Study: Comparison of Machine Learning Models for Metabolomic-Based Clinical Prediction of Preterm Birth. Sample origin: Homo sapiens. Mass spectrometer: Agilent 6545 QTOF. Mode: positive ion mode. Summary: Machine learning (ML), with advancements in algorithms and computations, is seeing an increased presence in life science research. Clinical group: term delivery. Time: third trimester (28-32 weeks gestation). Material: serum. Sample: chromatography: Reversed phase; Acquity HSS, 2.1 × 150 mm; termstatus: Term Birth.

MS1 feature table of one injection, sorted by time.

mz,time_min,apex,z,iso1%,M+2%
299.107,1.83,1.3e3,-,-,-
303.035,1.85,1.0e3,-,-,-
233.099,1.85,7.0e2,-,-,-
201.073,1.86,2.5e3,-,-,-
252.038,1.86,1.8e3,-,-,-
95.527,1.86,7.2e2,-,-,-
189.050,1.87,1.6e3,-,-,-
170.071,1.87,1.3e3,-,-,-
141.049,1.87,1.9e3,-,-,-
89.059,1.87,1.4e3,-,-,-
168.122,1.87,1.3e3,-,-,-
125.068,1.87,1.2e3,-,-,-
162.055,1.89,8.9e2,-,-,-
217.097,1.90,1.5e3,1,21,-
103.086,1.90,1.4e3,-,-,-
297.090,1.90,1.2e3,-,-,-
133.033,1.91,2.4e3,-,-,-
107.523,1.91,1.5e3,-,-,-
87.009,1.91,1.5e3,-,-,-
143.068,1.92,5.7e3,-,-,-
219.017,1.92,1.6e3,-,-,-
284.111,1.92,1.2e3,-,-,-
255.083,1.92,9.1e2,-,-,-
157.046,1.92,6.0e3,-,-,-
116.016,1.92,4.7e3,-,-,-
137.998,1.93,1.0e3,-,-,-
259.078,1.93,3.4e3,1,10,-
124.544,1.93,7.0e2,-,-,-
275.109,1.94,3.0e3,-,-,-
210.073,1.94,1.7e3,-,-,-
293.146,1.94,1.5e3,-,-,-
202.107,1.94,7.3e2,-,-,-
235.034,1.96,1.4e3,-,-,-
149.037,1.96,9.6e2,-,-,-
171.020,1.96,4.4e3,-,-,-
223.105,1.96,2.5e3,-,-,-
315.041,1.97,1.1e3,-,-,-
168.034,1.97,7.6e2,-,-,-
144.067,1.97,7.0e2,-,-,-
141.071,1.98,2.3e3,-,-,-
90.091,1.98,1.8e3,-,-,-
138.053,1.98,7.7e2,-,-,-
166.039,1.99,2.5e3,2,18,-
181.058,1.99,1.8e3,-,-,-
159.076,1.99,7.2e2,-,-,-
167.002,1.99,2.2e3,-,-,-
359.067,1.99,1.9e3,-,-,-
277.058,1.99,1.6e3,-,-,-
225.073,1.99,1.2e3,-,-,-
331.068,1.99,8.7e2,-,-,-
139.006,1.99,7.0e2,-,-,-
139.033,2.00,5.3e3,-,-,-
184.094,2.00,1.2e3,-,-,-
231.083,2.01,4.9e3,-,-,-
113.523,2.01,4.2e3,-,-,-
100.075,2.01,2.6e3,-,-,-
93.010,2.01,1.9e3,-,-,-
172.133,2.01,1.5e3,-,-,-
231.017,2.01,1.4e3,-,-,-
151.036,2.01,7.1e2,-,-,-
242.010,2.01,8.0e2,-,-,-
183.062,2.02,1.5e3,-,-,-
204.123,2.02,3.7e3,1,14,-
182.079,2.02,1.3e3,-,-,-
245.063,2.02,8.4e2,-,-,-
212.089,2.03,6.0e3,-,-,-
223.082,2.03,1.5e3,-,-,-
303.103,2.03,9.9e2,-,-,-
234.133,2.04,4.1e3,-,-,-
418.191,2.04,9.2e2,-,-,-
200.127,2.04,7.1e2,-,-,-
262.127,2.05,2.4e3,-,-,-
273.093,2.05,1.1e3,-,-,-
253.117,2.06,1.2e3,-,-,-
195.063,2.07,7.8e2,-,-,-
83.085,2.07,7.7e2,-,-,-
239.077,2.08,1.8e3,-,-,-
88.076,2.09,1.5e3,-,-,-
188.128,2.10,7.8e2,-,-,-
68.993,2.12,4.4e3,-,-,-
246.133,2.12,1.5e3,-,-,-
159.065,2.12,1.0e3,-,-,-
122.096,2.14,1.4e3,-,-,-
294.153,2.14,1.1e3,-,-,-
156.026,2.15,1.3e3,-,-,-
89.507,2.17,5.8e3,-,-,-
168.063,2.17,3.8e3,-,-,-
156.063,2.17,1.6e3,-,-,-
184.058,2.19,1.7e3,-,-,-
187.094,2.20,1.2e3,-,-,-
166.047,2.20,8.6e2,-,-,-
101.059,2.20,2.1e3,-,-,-
191.079,2.20,8.4e2,-,-,-
227.052,2.21,2.4e3,1,10,-
231.083,2.22,5.7e3,1,9,-
179.029,2.22,7.1e2,-,-,-
248.112,2.23,1.7e3,-,-,-
212.000,2.23,1.2e3,-,-,-
210.073,2.23,9.4e2,-,-,-
124.075,2.23,7.3e2,-,-,-
247.048,2.24,3.1e3,-,-,-
299.047,2.24,2.2e3,-,-,-
136.028,2.24,1.5e3,-,-,-
240.083,2.24,8.6e2,-,-,-
99.044,2.24,5.0e3,-,-,-
124.028,2.24,4.3e3,-,-,-
98.518,2.24,2.2e3,-,-,-
277.065,2.24,1.9e3,-,-,-
167.056,2.25,8.1e2,-,-,-
139.036,2.26,4.4e3,1,10,-
162.091,2.26,9.7e2,-,-,-
157.046,2.27,5.3e3,-,-,-
193.045,2.29,1.3e3,-,-,-
113.059,2.29,1.1e3,-,-,-
204.123,2.29,1.7e3,-,-,-
214.076,2.32,7.7e2,-,-,-
152.069,2.34,3.0e3,-,-,-
247.128,2.34,1.0e3,-,-,-
155.068,2.34,9.8e2,-,-,-
185.041,2.34,8.2e2,-,-,-
106.004,2.34,7.4e2,-,-,-
149.020,2.38,2.2e3,-,-,-
164.920,2.38,8.4e2,-,-,-
156.063,2.39,3.5e3,-,-,-
127.038,2.41,1.1e3,-,-,-
169.047,2.42,3.4e3,-,-,-
61.007,2.42,1.1e3,-,-,-
111.091,2.44,4.3e3,1,7,-
242.099,2.44,1.1e3,-,-,-
102.091,2.44,9.6e2,-,-,-
228.969,2.44,7.1e2,-,-,-
228.088,2.44,9.5e2,-,-,-
136.075,2.46,8.6e2,-,-,-
202.143,2.47,1.7e3,-,-,-
177.948,2.47,7.7e2,-,-,-
142.938,2.48,7.9e2,-,-,-
209.092,2.49,2.9e3,-,-,-
141.052,2.49,7.6e2,-,-,-
163.034,2.49,3.5e3,-,-,-
216.123,2.49,1.3e3,-,-,-
104.008,2.49,8.8e2,-,-,-
215.052,2.50,2.8e3,-,-,-
223.082,2.50,1.3e3,1,26,-
126.054,2.51,7.3e2,-,-,-
187.094,2.52,5.6e3,1,11,-
275.109,2.52,2.7e3,1,11,-
172.096,2.54,9.9e2,-,-,-
283.164,2.55,8.8e2,-,-,-
93.070,2.56,1.5e3,-,-,-
250.038,2.56,8.5e2,-,-,-
102.046,2.56,1.7e3,-,-,-
323.156,2.57,6.1e3,1,15,-
131.048,2.57,5.8e3,-,-,-
107.049,2.57,4.6e3,-,-,-
91.054,2.57,3.7e3,1,9,-
167.068,2.57,1.8e3,-,-,-
149.060,2.57,4.5e3,1,12,-
188.068,2.57,3.8e3,1,13,-
77.038,2.57,2.8e3,-,-,-
210.049,2.57,1.9e3,-,-,-
118.065,2.57,1.2e3,-,-,-
105.070,2.58,1.3e3,-,-,-
119.073,2.58,1.2e3,-,-,-
243.083,2.59,5.4e3,1,8,-
225.123,2.59,2.3e3,1,20,-
282.119,2.59,1.1e3,-,-,-
328.138,2.61,4.4e3,-,-,-
92.535,2.61,1.7e3,-,-,-
98.059,2.61,7.9e2,-,-,-
87.080,2.62,1.7e3,-,-,-
118.046,2.62,1.6e3,-,-,-
189.043,2.62,4.7e3,-,-,-
175.107,2.62,1.8e3,-,-,-
329.141,2.62,8.1e2,-,-,-
113.059,2.65,1.1e3,-,-,-
187.057,2.65,2.0e3,-,-,-
310.127,2.65,1.6e3,-,-,-
211.057,2.65,1.3e3,-,-,-
193.045,2.67,8.4e2,-,-,-
155.068,2.67,8.2e2,-,-,-
159.065,2.69,1.1e3,-,-,-
158.117,2.70,4.2e3,1,8,-
173.080,2.70,2.7e3,-,-,-
215.124,2.71,7.5e2,-,-,-
90.091,2.71,2.2e3,-,-,-
204.122,2.72,2.1e3,-,-,-
158.003,2.72,1.7e3,-,-,-
114.091,2.72,1.6e3,-,-,-
116.070,2.72,8.6e2,-,-,-
285.177,2.73,9.4e2,-,-,-
261.058,2.73,8.6e2,-,-,-
192.062,2.75,4.6e3,-,-,-
187.094,2.76,1.2e3,-,-,-
181.093,2.76,1.2e3,-,-,-
132.003,2.77,5.1e3,-,-,-
180.101,2.77,8.5e2,-,-,-
274.127,2.77,2.0e3,1,19,-
186.073,2.77,1.3e3,-,-,-
215.088,2.78,2.6e3,-,-,-
169.083,2.78,1.4e3,-,-,-
231.083,2.78,1.6e3,-,-,-
139.075,2.79,2.9e3,-,-,-
89.530,2.79,7.4e2,-,-,-
205.044,2.79,5.2e3,1,9,-
120.531,2.79,1.6e3,-,-,-
125.059,2.80,2.2e3,-,-,-
97.065,2.80,1.2e3,-,-,-
245.033,2.80,7.6e2,-,-,-
180.033,2.80,7.2e2,-,-,-
100.017,2.81,1.0e3,-,-,-
146.041,2.81,1.0e3,-,-,-
319.098,2.81,8.5e2,-,-,-
139.006,2.81,1.1e3,-,-,-
195.063,2.82,1.6e3,-,-,-
165.052,2.82,9.6e2,-,-,-
233.099,2.82,9.3e2,-,-,-
185.041,2.83,4.6e3,1,7,-
239.088,2.83,1.9e3,-,-,-
164.068,2.83,1.9e3,-,-,-
154.047,2.84,8.6e2,-,-,-
207.023,2.84,7.9e2,-,-,-
202.143,2.84,5.3e3,1,9,-
334.172,2.84,1.4e3,1,25,-
184.040,2.84,1.0e3,-,-,-
299.159,2.85,9.5e2,-,-,-
216.123,2.86,4.7e3,1,11,-
224.126,2.86,8.8e2,-,-,-
147.053,2.86,4.0e3,1,8,-
321.141,2.86,2.1e3,1,16,-
269.148,2.86,8.3e2,-,-,-
307.161,2.86,8.2e2,-,-,-
125.986,2.87,4.6e3,-,-,-
320.157,2.87,2.0e3,-,-,-
218.175,2.87,1.5e3,-,-,-
245.099,2.88,4.8e3,1,9,7
182.079,2.88,1.4e3,-,-,-
171.062,2.89,5.2e3,-,-,-
197.078,2.89,3.1e3,-,-,-
224.090,2.89,9.3e2,-,-,-
211.093,2.90,4.1e3,-,-,-
152.107,2.90,7.4e2,-,-,-
167.068,2.91,2.6e3,-,-,-
201.073,2.91,2.2e3,-,-,-
228.084,2.91,1.6e3,-,-,-
208.093,2.91,9.5e2,-,-,-
206.102,2.91,8.6e2,-,-,-
200.071,2.91,3.3e3,-,-,-
122.964,2.91,1.6e3,-,-,-
211.057,2.91,1.0e3,-,-,-
101.950,2.92,1.3e3,-,-,-
130.065,2.92,1.2e3,-,-,-
155.068,2.92,8.2e2,-,-,-
84.960,2.92,2.6e3,-,-,-
212.127,2.92,1.5e3,-,-,-
90.507,2.92,1.4e3,-,-,-
255.083,2.92,1.4e3,-,-,-
191.092,2.92,1.4e3,-,-,-
302.146,2.92,8.0e2,-,-,-
259.075,2.93,1.1e3,-,-,-
102.091,2.93,7.1e2,-,-,-
222.079,2.94,1.6e3,-,-,-
184.169,2.96,1.6e3,-,-,-
87.028,2.96,1.0e3,-,-,-
219.053,2.96,2.7e3,-,-,-
164.068,2.96,2.1e3,-,-,-
212.148,2.97,9.7e2,-,-,-
117.540,2.97,9.5e2,-,-,-
107.541,2.97,9.0e2,-,-,-
296.064,2.97,8.7e2,-,-,-
186.956,2.97,7.3e2,-,-,-
233.076,2.97,1.5e3,-,-,-
264.613,2.99,1.0e3,-,-,-
181.047,2.99,3.0e3,-,-,-
138.053,2.99,1.7e3,-,-,-
116.070,2.99,1.4e3,-,-,-
188.031,3.00,1.5e3,-,-,-
242.099,3.01,1.7e3,-,-,-
123.080,3.01,1.2e3,-,-,-
180.062,3.02,1.9e3,-,-,-
273.093,3.02,1.2e3,-,-,-
228.120,3.02,8.3e2,-,-,-
231.083,3.02,3.7e3,1,10,-
249.063,3.03,1.0e3,-,-,-
437.310,3.03,9.1e2,-,-,-
214.143,3.03,7.3e2,-,-,-
245.099,3.03,4.6e3,-,-,-
147.030,3.03,2.1e3,-,-,-
247.012,3.03,1.1e3,-,-,-
178.122,3.03,9.8e2,-,-,-
251.088,3.03,7.6e2,-,-,-
121.520,3.04,2.0e3,-,-,-
101.007,3.04,1.6e3,-,-,-
111.043,3.04,8.6e2,-,-,-
207.023,3.04,2.2e3,-,-,-
211.143,3.04,1.3e3,-,-,-
289.124,3.04,1.1e3,-,-,-
203.088,3.04,8.6e2,-,-,-
173.079,3.05,2.6e3,-,-,-
110.059,3.05,1.1e3,-,-,-
232.154,3.06,4.1e3,1,12,-
238.107,3.07,2.1e3,-,-,-
257.148,3.07,1.6e3,-,-,-
248.148,3.07,1.1e3,-,-,-
168.063,3.08,5.6e3,1,7,-
170.081,3.08,2.3e3,-,-,-
167.068,3.08,2.0e3,-,-,-
192.062,3.08,1.9e3,-,-,-
212.094,3.08,1.5e3,-,-,-
254.099,3.08,7.5e2,-,-,-
257.098,3.08,3.5e3,1,15,-
107.967,3.08,9.0e2,-,-,-
140.068,3.09,5.6e3,-,-,-
176.073,3.09,3.9e3,1,11,-
151.039,3.09,3.5e3,2,17,-
279.130,3.09,2.3e3,1,13,-
156.037,3.09,1.5e3,-,-,-
193.045,3.09,1.0e3,-,-,-
95.085,3.09,9.8e2,-,-,-
288.030,3.09,8.9e2,-,-,-
451.104,3.09,8.6e2,-,-,-
200.045,3.09,7.7e2,-,-,-
201.073,3.09,3.5e3,-,-,-
110.013,3.09,2.9e3,-,-,-
215.088,3.09,2.4e3,1,12,-
170.117,3.09,1.9e3,-,-,-
265.023,3.09,1.5e3,-,-,-
339.027,3.09,1.4e3,-,-,-
190.047,3.09,1.2e3,-,-,-
293.146,3.09,1.0e3,-,-,-
203.053,3.09,8.6e2,-,-,-
387.087,3.09,8.1e2,-,-,-
138.512,3.09,7.5e2,-,-,-
130.526,3.10,6.0e3,-,-,-
239.088,3.10,3.0e3,1,15,-
195.062,3.10,2.1e3,-,-,-
224.089,3.10,1.8e3,-,-,-
225.035,3.10,1.2e3,-,-,-
337.172,3.10,1.2e3,-,-,-
163.033,3.10,1.1e3,-,-,-
227.052,3.10,9.7e2,-,-,-
343.097,3.10,9.7e2,-,-,-
207.060,3.10,7.8e2,-,-,-
319.162,3.10,3.0e3,-,-,-
169.096,3.10,2.9e3,-,-,-
279.169,3.10,1.1e3,-,-,-
142.086,3.10,8.9e2,-,-,-
90.976,3.10,7.9e2,-,-,-
303.140,3.10,7.7e2,-,-,-
184.094,3.11,1.1e3,-,-,-
144.101,3.12,1.0e3,-,-,-
123.091,3.12,1.3e3,-,-,-
201.109,3.13,1.4e3,-,-,-
231.170,3.14,3.7e3,1,15,-
172.133,3.14,2.7e3,-,-,-
87.028,3.15,2.5e3,-,-,-
133.051,3.15,1.1e3,-,-,-
251.055,3.15,9.7e2,-,-,-
200.127,3.15,7.0e2,-,-,-
124.075,3.16,1.1e3,-,-,-
236.044,3.16,7.1e2,-,-,-
107.541,3.16,1.8e3,-,-,-
205.044,3.16,8.6e2,-,-,-
319.135,3.16,8.3e2,-,-,-
159.088,3.17,1.4e3,-,-,-
280.078,3.17,1.0e3,-,-,-
144.080,3.18,7.8e2,-,-,-
329.203,3.18,2.0e3,1,15,-
300.133,3.18,1.5e3,-,-,-
97.065,3.18,8.5e2,-,-,-
173.129,3.18,7.3e2,-,-,-
149.057,3.19,1.4e3,-,-,-
367.230,3.19,7.3e2,-,-,-
156.102,3.19,2.3e3,-,-,-
235.054,3.19,7.0e2,-,-,-
287.109,3.20,2.8e3,1,14,-
193.083,3.20,2.6e3,-,-,-
183.099,3.20,1.2e3,-,-,-
142.976,3.20,8.8e2,-,-,-
258.206,3.20,8.2e2,-,-,-
155.069,3.20,7.8e2,-,-,-
296.148,3.20,7.2e2,-,-,-
247.114,3.21,1.8e3,-,-,-
168.099,3.21,1.5e3,-,-,-
108.044,3.21,1.1e3,-,-,-
146.117,3.21,1.1e3,-,-,-
185.128,3.22,1.9e3,-,-,-
231.083,3.22,1.7e3,-,-,-
126.055,3.22,1.6e3,-,-,-
267.141,3.23,8.2e2,-,-,-
165.052,3.25,2.2e3,-,-,-
115.075,3.25,1.1e3,-,-,-
189.074,3.25,8.8e2,-,-,-
143.070,3.25,5.3e3,1,8,-
214.143,3.25,1.7e3,-,-,-
261.120,3.26,5.2e3,1,12,-
111.525,3.26,9.5e2,-,-,-
253.067,3.26,7.7e2,-,-,-
196.094,3.26,8.0e2,-,-,-
165.112,3.27,3.5e3,1,10,-
221.090,3.27,2.7e3,-,-,-
